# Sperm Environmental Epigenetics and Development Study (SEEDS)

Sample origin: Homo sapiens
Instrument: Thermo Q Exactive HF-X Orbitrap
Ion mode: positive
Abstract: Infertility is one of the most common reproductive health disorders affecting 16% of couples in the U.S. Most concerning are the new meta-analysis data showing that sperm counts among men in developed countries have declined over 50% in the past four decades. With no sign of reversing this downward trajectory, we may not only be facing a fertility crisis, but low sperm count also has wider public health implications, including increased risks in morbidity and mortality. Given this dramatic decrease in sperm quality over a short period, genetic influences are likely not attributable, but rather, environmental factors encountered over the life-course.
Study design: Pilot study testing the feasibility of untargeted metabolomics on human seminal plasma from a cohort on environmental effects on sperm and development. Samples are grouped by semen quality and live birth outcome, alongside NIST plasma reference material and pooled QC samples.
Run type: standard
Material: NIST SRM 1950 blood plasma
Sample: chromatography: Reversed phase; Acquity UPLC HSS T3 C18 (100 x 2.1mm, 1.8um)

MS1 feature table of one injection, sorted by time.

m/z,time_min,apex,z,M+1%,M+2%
758.8665,15.37,1.1e6,2,83,-
175.9854,15.37,4.8e5,-,-,-
101.0085,15.37,4.8e5,-,-,-
136.1123,15.37,3.5e5,-,-,-
138.9518,15.37,3.1e5,-,-,-
154.1227,15.37,2.6e5,-,-,-
223.1304,15.37,2.5e5,-,-,-
321.2399,15.39,6.3e6,-,-,-
313.2736,15.39,2.1e6,-,-,-
759.8641,15.39,1.6e6,2,83,-
307.2242,15.39,1.5e6,-,-,-
758.3674,15.39,7.1e5,-,-,-
121.0649,15.39,7.1e5,-,-,-
157.9541,15.39,4.6e5,-,-,-
227.0061,15.39,3.8e5,-,-,-
375.2505,15.42,3.3e6,-,-,-
228.2322,15.42,2.0e6,-,-,-
289.6308,15.44,1.1e7,-,-,-
539.3134,15.44,9.3e6,-,-,-
590.3218,15.44,7.7e6,-,-,-
531.3251,15.44,1.2e6,-,-,-
299.6330,15.46,1.1e7,2,34,-
130.0826,15.46,5.6e6,-,-,-
301.6309,15.46,4.6e6,-,-,-
299.1292,15.46,3.1e6,-,-,-
303.6467,15.46,2.3e6,-,-,-
299.1346,15.46,2.3e6,-,-,-
283.6585,15.46,1.8e6,-,-,-
391.2844,15.46,4.0e5,-,-,-
500.2749,15.48,5.8e6,-,-,-
419.2770,15.48,3.4e6,-,-,-
263.2369,15.48,2.3e6,-,-,-
125.0000,15.48,1.5e6,-,-,-
314.2770,15.48,4.3e5,-,-,-
267.6469,15.51,1.1e7,-,-,-
240.0995,15.51,5.5e6,-,-,-
365.1934,15.51,4.8e6,-,-,-
463.3030,15.51,1.9e6,-,-,-
305.2465,15.51,1.3e6,-,-,-
509.7802,15.51,9.6e5,-,-,-
140.0683,15.51,5.5e5,-,-,-
508.3404,15.53,7.2e6,-,-,-
323.2556,15.53,3.6e6,-,-,-
95.0856,15.53,1.8e6,-,-,-
283.2631,15.53,1.0e6,-,-,-
307.2241,15.53,7.5e5,-,-,-
265.2524,15.53,5.1e5,-,-,-
171.0629,15.53,5.1e5,-,-,-
183.0267,15.53,4.3e5,-,-,-
176.9847,15.53,4.2e5,-,-,-
157.0837,15.55,6.3e6,-,-,-
297.2399,15.55,5.8e6,-,-,-
149.0234,15.55,2.6e6,-,-,-
287.2368,15.55,1.7e6,1,24,-
136.9897,15.55,1.6e6,-,-,-
269.2263,15.55,7.0e5,-,-,-
377.1774,15.55,7.0e5,-,-,-
337.1671,15.55,6.0e5,-,-,-
166.9809,15.55,4.7e5,-,-,-
146.0031,15.55,3.9e5,-,-,-
164.9806,15.55,3.7e5,-,-,-
153.9772,15.55,3.3e5,-,-,-
213.0149,15.55,3.2e5,-,-,-
255.1565,15.55,3.0e5,-,-,-
129.0303,15.58,1.2e7,-,-,-
389.2684,15.58,9.3e6,1,24,-
431.2793,15.58,6.6e6,1,26,-
91.0543,15.58,6.3e6,-,-,-
460.3270,15.58,4.0e6,-,-,-
241.1272,15.58,3.7e6,2,23,-
481.3162,15.58,3.5e6,-,-,-
107.0492,15.58,3.4e6,-,-,-
473.2900,15.58,3.3e6,1,26,-
484.3272,15.58,3.3e6,-,-,-
371.2581,15.58,3.3e6,1,26,-
413.2678,15.58,3.2e6,1,22,-
253.1272,15.58,3.0e6,2,31,-
173.0786,15.58,2.9e6,-,-,-
440.2071,15.58,1.7e6,-,-,-
94.0414,15.58,1.2e6,-,-,-
497.2200,15.58,1.1e6,-,-,-
499.2202,15.58,9.2e5,-,-,-
496.2124,15.58,9.1e5,-,-,-
105.0700,15.58,8.6e5,-,-,-
317.2476,15.58,7.9e5,-,-,-
521.2202,15.58,7.5e5,-,-,-
245.2264,15.58,7.3e5,-,-,-
279.2322,15.58,7.1e5,-,-,-
265.1271,15.58,6.8e5,-,-,-
335.1667,15.58,6.8e5,-,-,-
131.0857,15.58,6.7e5,-,-,-
109.0649,15.58,6.6e5,-,-,-
353.2477,15.58,6.1e5,-,-,-
161.1286,15.58,4.9e5,-,-,-
161.0242,15.58,4.8e5,-,-,-
194.0074,15.58,4.6e5,-,-,-
163.1118,15.58,4.3e5,-,-,-
349.1830,15.58,4.0e5,-,-,-
185.9851,15.58,4.0e5,-,-,-
180.9804,15.58,3.6e5,-,-,-
